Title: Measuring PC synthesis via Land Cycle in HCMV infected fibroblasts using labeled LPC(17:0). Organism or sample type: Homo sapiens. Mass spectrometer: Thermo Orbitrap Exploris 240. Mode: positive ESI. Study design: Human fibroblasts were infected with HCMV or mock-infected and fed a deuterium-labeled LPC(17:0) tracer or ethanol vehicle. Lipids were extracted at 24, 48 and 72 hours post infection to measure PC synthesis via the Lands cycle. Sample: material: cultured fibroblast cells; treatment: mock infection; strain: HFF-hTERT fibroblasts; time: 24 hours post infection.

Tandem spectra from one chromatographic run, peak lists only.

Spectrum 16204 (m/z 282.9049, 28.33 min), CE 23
247.9994, 9999 | 121.0771, 8762 | 103.1086, 8635 | 102.9750, 8451

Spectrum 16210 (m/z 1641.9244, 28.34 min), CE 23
397.1081, 9999 | 1462.1934, 9301 | 344.5623, 9042 | 410.5734, 8866
240.2745, 8525 | 192.0290, 8427 | 165.9054, 8412 | 233.9255, 8329
312.8058, 8041 | 162.1529, 7963 | 321.8143, 7675 | 166.1949, 7284

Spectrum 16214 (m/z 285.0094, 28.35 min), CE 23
202.0899, 9999 | 89.8945, 6289 | 205.1397, 6218 | 212.8174, 5835

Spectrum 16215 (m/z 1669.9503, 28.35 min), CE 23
1622.9032, 9999 | 186.4108, 9740 | 162.2471, 9657 | 154.2118, 9652
182.2442, 9555 | 1303.1899, 9535 | 603.0919, 8827 | 216.6542, 8642
176.6811, 8305

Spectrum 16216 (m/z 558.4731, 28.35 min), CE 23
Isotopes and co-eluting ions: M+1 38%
256.0385, 9999 | 475.0493, 9306 | 114.9603, 9140 | 467.5023, 8681
86.0330, 8437 | 543.6913, 8398 | 60.0766, 8359

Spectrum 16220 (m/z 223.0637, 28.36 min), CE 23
223.0638, 9999 | 146.1814, 2929 | 103.9090, 2341 | 162.8892, 2192
71.0021, 2156

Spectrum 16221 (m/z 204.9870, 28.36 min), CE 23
204.9869, 9999 | 88.9781, 1996

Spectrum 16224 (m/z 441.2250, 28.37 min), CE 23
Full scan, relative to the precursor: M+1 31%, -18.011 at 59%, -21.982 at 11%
441.2248, 9999 | 110.1420, 438 | 95.1176, 425

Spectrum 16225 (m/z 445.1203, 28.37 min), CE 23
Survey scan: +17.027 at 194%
359.0283, 9999 | 294.2690, 3557 | 205.9636, 3308 | 355.9793, 3161
377.3815, 2942 | 56.0245, 2915 | 136.9792, 2812 | 348.1804, 2798
64.9390, 2768

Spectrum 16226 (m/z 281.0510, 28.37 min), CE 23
281.0512, 9999 | 165.8791, 7734 | 198.1901, 7616 | 243.3044, 6874
101.0157, 6850

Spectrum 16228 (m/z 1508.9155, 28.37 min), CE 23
196.8718, 9999 | 1201.5221, 7729 | 663.7803, 7660 | 826.8211, 7631
401.0205, 7480 | 1146.1504, 7363 | 239.0105, 7309 | 621.9820, 7201
972.2954, 7055 | 332.3564, 7031 | 384.5736, 6987 | 269.2083, 6816
185.7796, 6772 | 323.4244, 6752

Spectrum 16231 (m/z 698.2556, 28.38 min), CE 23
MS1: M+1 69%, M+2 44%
295.1031, 9999 | 369.1212, 8725 | 239.0937, 5356 | 272.3382, 3828
675.8852, 3530 | 278.1027, 3405 | 299.0639, 3310 | 83.9268, 2998

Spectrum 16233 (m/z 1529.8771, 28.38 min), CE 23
1345.7415, 9999 | 1169.4745, 9345 | 880.8961, 8954 | 968.9754, 8876
206.3445, 8744 | 476.4025, 8500 | 151.9775, 8485 | 255.2276, 8412
495.6055, 8402 | 971.4037, 8158

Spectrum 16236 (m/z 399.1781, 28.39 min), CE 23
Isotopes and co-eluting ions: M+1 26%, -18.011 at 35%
399.1777, 9999 | 56.0984, 227 | 237.4140, 227 | 70.6874, 219
50.1229, 206 | 58.1497, 196 | 56.2999, 194 | 54.6510, 192
84.6061, 179

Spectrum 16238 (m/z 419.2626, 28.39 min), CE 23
117.0187, 9999 | 75.0854, 9926 | 358.4313, 8725 | 96.9172, 8388
100.9012, 7699

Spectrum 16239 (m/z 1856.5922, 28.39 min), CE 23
160.3491, 9999 | 988.4081, 9687 | 223.2604, 8837 | 664.7708, 8822
1146.7584, 8144 | 230.9561, 7987 | 158.3603, 7094

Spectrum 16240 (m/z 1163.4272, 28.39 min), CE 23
859.3840, 9999 | 1102.2198, 9213 | 201.5605, 8437 | 297.3876, 8217
129.9703, 7924

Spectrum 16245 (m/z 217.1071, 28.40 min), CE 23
217.1066, 9999 | 155.0706, 4807 | 117.9141, 1909 | 189.9630, 1866
213.1395, 1753

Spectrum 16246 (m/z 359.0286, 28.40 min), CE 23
203.0851, 9999 | 131.1554, 2610 | 122.9067, 2219 | 239.7823, 2053

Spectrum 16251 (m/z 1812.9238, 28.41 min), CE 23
1302.7308, 9999 | 1289.6777, 8349 | 1273.2992, 8315 | 389.3031, 8246
259.9957, 8027 | 1244.3594, 7695 | 282.6160, 7338 | 882.2590, 7084
167.5756, 6850 | 196.3466, 6791 | 305.8491, 6616 | 314.8885, 6484

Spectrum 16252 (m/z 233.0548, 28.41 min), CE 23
233.0545, 9999 | 88.9781, 3571 | 74.8784, 1297 | 155.1337, 1278
51.0172, 1237 | 62.9479, 1206 | 67.0625, 1178

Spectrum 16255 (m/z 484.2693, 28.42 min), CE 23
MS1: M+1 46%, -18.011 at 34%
271.1944, 9999 | 80.0695, 8759 | 67.0257, 8285 | 209.8862, 7821
89.8646, 7543 | 152.8214, 7211 | 179.8770, 6996

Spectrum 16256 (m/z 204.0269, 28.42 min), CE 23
204.0266, 9999 | 66.9417, 1540 | 83.0691, 1380 | 168.8239, 1277
83.0983, 1269

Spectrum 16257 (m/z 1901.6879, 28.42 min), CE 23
1680.9554, 9999 | 828.3433, 8315 | 258.2605, 7446 | 157.8683, 7216
288.0272, 7128 | 944.5995, 7065 | 182.2888, 7060 | 262.8679, 6865
287.5784, 6806 | 218.5655, 6625

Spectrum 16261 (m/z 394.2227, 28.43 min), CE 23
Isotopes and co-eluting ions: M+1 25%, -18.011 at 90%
363.7901, 9999 | 318.7922, 8495 | 381.8004, 5829 | 336.8027, 3786
191.1615, 1559 | 135.8460, 1478 | 88.9367, 1355 | 290.8087, 1335
308.8080, 1268 | 108.9436, 1216

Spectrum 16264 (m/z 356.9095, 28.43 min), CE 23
287.0067, 9999 | 91.0574, 6188 | 317.0692, 3789 | 162.1379, 3466

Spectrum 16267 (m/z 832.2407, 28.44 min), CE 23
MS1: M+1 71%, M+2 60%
355.0700, 9999 | 299.0628, 3086 | 239.0958, 2073 | 221.0847, 1982
429.0894, 1683 | 415.0371, 1322 | 359.0260, 1019 | 281.0515, 1017
113.9353, 749 | 459.6945, 739 | 349.3499, 738

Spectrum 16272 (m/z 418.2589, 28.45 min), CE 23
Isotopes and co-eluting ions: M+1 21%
136.1103, 9999 | 174.8165, 9979 | 57.0557, 8129 | 234.8291, 8036

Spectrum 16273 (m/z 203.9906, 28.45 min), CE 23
203.9904, 9999 | 51.8375, 1638 | 190.9205, 1591 | 135.7298, 1537
49.0924, 1513 | 118.3699, 1448 | 50.7710, 1404

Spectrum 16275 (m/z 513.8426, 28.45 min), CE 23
86.9377, 9999 | 166.9296, 9423 | 93.0042, 9042 | 281.2660, 8764
54.9740, 8300 | 196.1820, 8202 | 339.8311, 8110

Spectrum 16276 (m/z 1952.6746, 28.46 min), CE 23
202.0885, 9999 | 1386.9766, 6669 | 985.0269, 6596 | 1087.1915, 6415
353.4223, 6098 | 226.2114, 6020 | 197.5627, 5883 | 439.2501, 5781
345.9568, 5673 | 507.9432, 5663 | 332.0515, 5610 | 297.2556, 5507
165.1160, 5429 | 184.2179, 5351 | 439.7854, 5117 | 219.8575, 5048

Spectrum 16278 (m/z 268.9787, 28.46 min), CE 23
169.2115, 9999 | 147.8270, 9355 | 238.0551, 8114 | 148.9623, 7416

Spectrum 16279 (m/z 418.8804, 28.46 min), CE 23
69.0100, 9999 | 216.4074, 9970 | 177.2603, 9682 | 211.4835, 9496
74.2074, 9457 | 72.7333, 9418 | 125.0741, 9413 | 64.6087, 9232
56.5322, 9062 | 70.4929, 9062 | 55.8141, 8656 | 197.6317, 8324
70.6268, 8212 | 69.5816, 7851 | 60.0847, 7792

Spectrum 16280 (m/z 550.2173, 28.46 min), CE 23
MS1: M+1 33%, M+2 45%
202.0656, 9999 | 166.8349, 6616 | 335.9252, 6381 | 63.9604, 6303
146.9028, 6196 | 73.9035, 6152 | 138.1453, 6088 | 144.8381, 5727

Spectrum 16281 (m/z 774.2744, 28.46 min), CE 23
515.5361, 9999 | 231.5969, 9843 | 432.3350, 8891 | 281.9267, 8788

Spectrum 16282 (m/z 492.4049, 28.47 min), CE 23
218.2040, 9999 | 351.5652, 9765 | 59.2739, 9574 | 80.3756, 8637
116.9718, 8637 | 80.4161, 8534 | 334.4464, 8222 | 135.4029, 8066
174.5110, 7929 | 85.6254, 7802 | 57.1294, 7597 | 54.5752, 7504
154.6350, 7460

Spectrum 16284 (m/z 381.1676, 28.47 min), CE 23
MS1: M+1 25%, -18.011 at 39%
381.1671, 9999 | 86.9795, 816 | 112.8790, 794 | 57.9896, 709
108.9670, 695

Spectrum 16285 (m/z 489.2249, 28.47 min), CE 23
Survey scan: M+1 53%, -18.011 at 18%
489.2246, 9999 | 450.2198, 1561 | 430.8412, 1340 | 218.8796, 1274
127.8266, 1236 | 90.1086, 1128 | 216.7767, 1095 | 100.9195, 1055

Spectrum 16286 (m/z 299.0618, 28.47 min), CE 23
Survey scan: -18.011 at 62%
299.0618, 9999 | 111.0793, 6967 | 97.9849, 6513 | 157.9316, 6443
116.9957, 6040

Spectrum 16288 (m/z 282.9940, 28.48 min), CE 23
105.4430, 9999 | 252.9556, 9950 | 97.5273, 9486 | 87.0645, 9384
195.4188, 9247 | 76.4909, 8871 | 53.3083, 8778 | 79.7432, 8627
108.9177, 7817

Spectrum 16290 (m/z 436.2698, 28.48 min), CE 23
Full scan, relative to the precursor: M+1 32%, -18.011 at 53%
332.1642, 9999 | 96.0890, 9457 | 83.0247, 8817 | 142.1580, 8734
77.0788, 8232

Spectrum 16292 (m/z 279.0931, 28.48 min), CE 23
279.0934, 9999 | 232.0278, 3115 | 219.0207, 2676 | 127.1353, 2619
51.0672, 2607 | 114.0375, 2282

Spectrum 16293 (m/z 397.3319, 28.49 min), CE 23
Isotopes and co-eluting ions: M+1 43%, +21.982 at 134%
397.3319, 9999 | 223.0920, 4462 | 125.0089, 4177 | 132.9923, 4074
128.0275, 3757 | 53.0603, 3676 | 96.9636, 3640 | 312.0817, 3593
61.8932, 3471 | 101.9808, 3325 | 395.0077, 3269

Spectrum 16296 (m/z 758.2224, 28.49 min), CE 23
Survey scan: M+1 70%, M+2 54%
299.0620, 9999 | 429.0887, 6127 | 503.1075, 5961 | 415.0374, 4506
355.0702, 4370 | 359.0291, 4062 | 281.0506, 3347 | 239.0950, 2237
221.0845, 1254 | 225.0423, 922 | 341.0188, 849 | 758.2228, 814
202.0657, 761 | 295.1026, 757 | 80.9481, 695 | 149.0448, 663
104.0799, 584 | 167.0558, 582

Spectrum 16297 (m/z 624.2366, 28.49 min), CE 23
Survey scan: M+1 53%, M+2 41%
239.0951, 9999 | 68.9036, 9975 | 80.9482, 8251 | 73.0705, 7729
133.8685, 7695

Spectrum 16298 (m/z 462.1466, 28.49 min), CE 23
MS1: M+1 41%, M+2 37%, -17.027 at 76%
73.8736, 9999 | 201.8611, 9052 | 223.8705, 8808 | 417.1490, 8500
355.3738, 7768 | 94.0136, 7441 | 111.9225, 7260

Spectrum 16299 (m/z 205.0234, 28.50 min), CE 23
205.0232, 9999 | 88.9781, 2906 | 154.8380, 1211 | 114.8522, 1177

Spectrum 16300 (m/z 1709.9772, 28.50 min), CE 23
1253.5946, 9999 | 159.7643, 9525 | 329.4906, 9120 | 606.1141, 8998
239.6595, 8778 | 319.5923, 8280 | 218.5732, 8251

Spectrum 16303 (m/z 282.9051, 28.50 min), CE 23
209.1845, 9999 | 73.1926, 9741

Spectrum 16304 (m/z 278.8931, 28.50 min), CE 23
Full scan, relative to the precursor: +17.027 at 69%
207.9945, 9999 | 225.0016, 8057 | 164.1825, 7550 | 146.1741, 7325
71.9442, 7253

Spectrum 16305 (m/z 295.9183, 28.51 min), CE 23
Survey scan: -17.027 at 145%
200.1577, 9999 | 145.7279, 9799 | 171.2289, 9574 | 62.0887, 9516
212.5827, 9315 | 222.8064, 9291

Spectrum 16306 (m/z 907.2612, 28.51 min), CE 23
644.1756, 9999 | 607.7539, 9145 | 190.9136, 8608 | 172.8426, 8256
472.5077, 7997 | 114.0701, 7685

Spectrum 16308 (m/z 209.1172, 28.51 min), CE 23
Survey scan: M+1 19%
209.1171, 9999 | 135.0804, 5976

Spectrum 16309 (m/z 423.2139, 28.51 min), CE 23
423.2141, 9999 | 50.9724, 1063 | 90.0885, 1056 | 229.1506, 1027

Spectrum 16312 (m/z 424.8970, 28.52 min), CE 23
113.0511, 9999 | 71.8938, 9313 | 256.1460, 9140 | 99.1277, 9120
273.9199, 8479 | 66.9472, 8464

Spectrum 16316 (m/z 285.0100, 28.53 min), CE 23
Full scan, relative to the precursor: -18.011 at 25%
121.2167, 9999 | 58.1351, 9078 | 148.4317, 8792 | 64.7205, 8717
204.3237, 8447 | 190.3451, 8307 | 133.5753, 8146 | 53.2156, 7856

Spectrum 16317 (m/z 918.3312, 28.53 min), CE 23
690.8311, 9999 | 161.0798, 8656

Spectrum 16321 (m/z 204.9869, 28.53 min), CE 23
204.9868, 9999 | 88.9782, 1742 | 165.9407, 990 | 120.0794, 957

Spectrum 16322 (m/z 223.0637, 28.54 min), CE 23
223.0638, 9999 | 90.9269, 1520 | 210.9196, 1459

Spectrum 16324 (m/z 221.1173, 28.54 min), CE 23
221.1169, 9999 | 90.9768, 3681 | 81.0329, 824 | 150.9691, 823
83.0097, 803
